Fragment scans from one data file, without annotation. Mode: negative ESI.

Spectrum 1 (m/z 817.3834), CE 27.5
# ProductMz, I(rel)
59.014, 100
141.017, 53
397.135, 11
277.217, 5
359.221, 5
437.129, 4
71.014, 3
697.338, 3
415.148, 2
419.118, 2
89.025, 2
101.024, 2
142.020, 1
60.017, 1
125.024, 1
113.024, 1
398.137, 1
735.438, 1

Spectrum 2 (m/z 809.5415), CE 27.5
# ProductMz, I(rel)
293.212, 100
294.215, 9
185.118, 6
279.233, 5
125.097, 3
197.118, 2
149.097, 1

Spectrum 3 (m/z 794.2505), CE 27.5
# ProductMz, I(rel)
135.045, 100
264.087, 29
794.250, 12
426.140, 12
134.037, 9
161.024, 9
193.051, 5
246.077, 4
136.049, 4
632.198, 3
209.066, 2
265.091, 2
388.102, 2
385.116, 2
175.040, 1
85.030, 1
133.030, 1
427.144, 1
96.960, 1
102.056, 1
97.029, 1
129.019, 1

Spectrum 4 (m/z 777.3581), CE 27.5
# ProductMz, I(rel)
96.960, 100
79.957, 3
78.959, 2

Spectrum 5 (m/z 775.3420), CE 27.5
# ProductMz, I(rel)
96.960, 100
79.957, 4
78.959, 2

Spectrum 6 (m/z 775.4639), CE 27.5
# ProductMz, I(rel)
96.960, 100
79.957, 4
78.959, 2

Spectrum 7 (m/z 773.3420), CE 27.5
# ProductMz, I(rel)
96.960, 100
79.957, 4
675.376, 2

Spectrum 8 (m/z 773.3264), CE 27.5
# ProductMz, I(rel)
96.960, 100
79.957, 4
78.959, 2

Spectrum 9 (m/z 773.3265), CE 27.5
# ProductMz, I(rel)
96.960, 100
79.957, 4
78.959, 2

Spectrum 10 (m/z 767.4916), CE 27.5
# ProductMz, I(rel)
88.988, 100
60.993, 15
89.024, 4
96.960, 2
59.014, 1
88.004, 1
89.991, 1

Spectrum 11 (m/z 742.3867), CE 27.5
# ProductMz, I(rel)
61.988, 100
399.140, 1

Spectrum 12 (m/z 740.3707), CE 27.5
# ProductMz, I(rel)
61.988, 100

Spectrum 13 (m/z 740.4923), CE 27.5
# ProductMz, I(rel)
61.988, 100
740.491, 2
680.506, 1

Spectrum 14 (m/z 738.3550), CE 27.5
# ProductMz, I(rel)
61.988, 100

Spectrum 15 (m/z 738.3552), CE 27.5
# ProductMz, I(rel)
61.988, 100

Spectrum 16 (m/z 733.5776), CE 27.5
# ProductMz, I(rel)
455.353, 100
456.356, 18
277.217, 7

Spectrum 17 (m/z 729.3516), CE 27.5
# ProductMz, I(rel)
96.960, 100
79.957, 4
631.385, 2

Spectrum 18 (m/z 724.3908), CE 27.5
# ProductMz, I(rel)
61.988, 100
502.351, 1
500.347, 1
59.014, 1
501.349, 1

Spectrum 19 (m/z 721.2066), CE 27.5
# ProductMz, I(rel)
96.960, 100
79.957, 4
78.959, 1

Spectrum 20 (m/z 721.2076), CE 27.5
# ProductMz, I(rel)
96.960, 100
79.957, 4
78.959, 1

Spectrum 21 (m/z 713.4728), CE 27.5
# ProductMz, I(rel)
713.473, 100
677.496, 2
678.503, 1
96.960, 1
137.024, 1

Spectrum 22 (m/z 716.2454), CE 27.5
# ProductMz, I(rel)
61.988, 100
96.960, 1

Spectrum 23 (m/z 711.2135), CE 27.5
# ProductMz, I(rel)
181.051, 100
711.210, 55
137.061, 38
59.014, 34
134.037, 32
193.051, 25
343.103, 23
367.103, 16
71.014, 15
175.040, 13
96.960, 12
135.046, 11
121.029, 9
160.017, 9
85.029, 9
109.029, 9
101.024, 8
209.067, 8
89.024, 8
73.029, 8
119.050, 7
113.024, 7

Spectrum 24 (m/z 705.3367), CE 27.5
# ProductMz, I(rel)
705.336, 100
96.960, 90
525.273, 20
79.957, 5
138.971, 4
59.014, 3
241.002, 3
526.276, 3
71.014, 3
193.051, 3
80.965, 2
85.029, 2
209.066, 2
134.037, 2
61.988, 2
95.952, 2
101.024, 2
135.045, 2
175.040, 2
130.087, 1
160.016, 1
198.991, 1

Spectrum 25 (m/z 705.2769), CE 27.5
# ProductMz, I(rel)
349.140, 100
257.093, 26
272.116, 14
275.104, 12
290.127, 11
243.113, 11
259.108, 10
371.118, 10
350.143, 8
96.960, 7
334.117, 7
229.097, 7
244.121, 5
316.106, 4
629.262, 4
260.116, 4
59.014, 4
255.114, 4
331.130, 3
273.123, 3
246.083, 3
61.988, 2

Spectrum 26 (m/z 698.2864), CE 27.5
# ProductMz, I(rel)
61.988, 100
59.014, 2
69.450, 1

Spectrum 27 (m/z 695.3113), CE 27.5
# ProductMz, I(rel)
59.014, 100
695.311, 37
78.959, 8
61.988, 2

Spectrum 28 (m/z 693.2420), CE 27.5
# ProductMz, I(rel)
305.070, 100
96.960, 85
59.014, 28
225.113, 22
305.105, 10
306.073, 9
79.957, 5
132.048, 4
71.014, 3
307.070, 2
98.955, 2
693.234, 2
115.954, 1
86.070, 1
155.840, 1
295.056, 1
170.966, 1

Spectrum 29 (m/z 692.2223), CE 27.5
# ProductMz, I(rel)
133.069, 100
262.111, 53
385.114, 11
96.960, 11
134.037, 6
209.066, 5
193.050, 4
305.106, 4
306.108, 3
85.029, 3
134.073, 3
263.115, 3
87.027, 2
220.102, 2
129.019, 2
131.054, 2
386.118, 2
84.046, 1
71.014, 1
87.009, 1
385.161, 1

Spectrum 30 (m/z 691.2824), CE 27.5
# ProductMz, I(rel)
647.291, 100
691.284, 27
648.295, 21
85.032, 18
59.015, 16
71.016, 15
455.228, 15
96.962, 14
235.170, 12
59.012, 12
129.022, 9
71.011, 8
101.027, 8
85.026, 7
113.027, 7
191.059, 7
97.032, 7
99.011, 5
87.011, 5
413.217, 5
427.233, 5
597.254, 5

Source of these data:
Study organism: Bassia scoparia
MS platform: Q Exactive
Study: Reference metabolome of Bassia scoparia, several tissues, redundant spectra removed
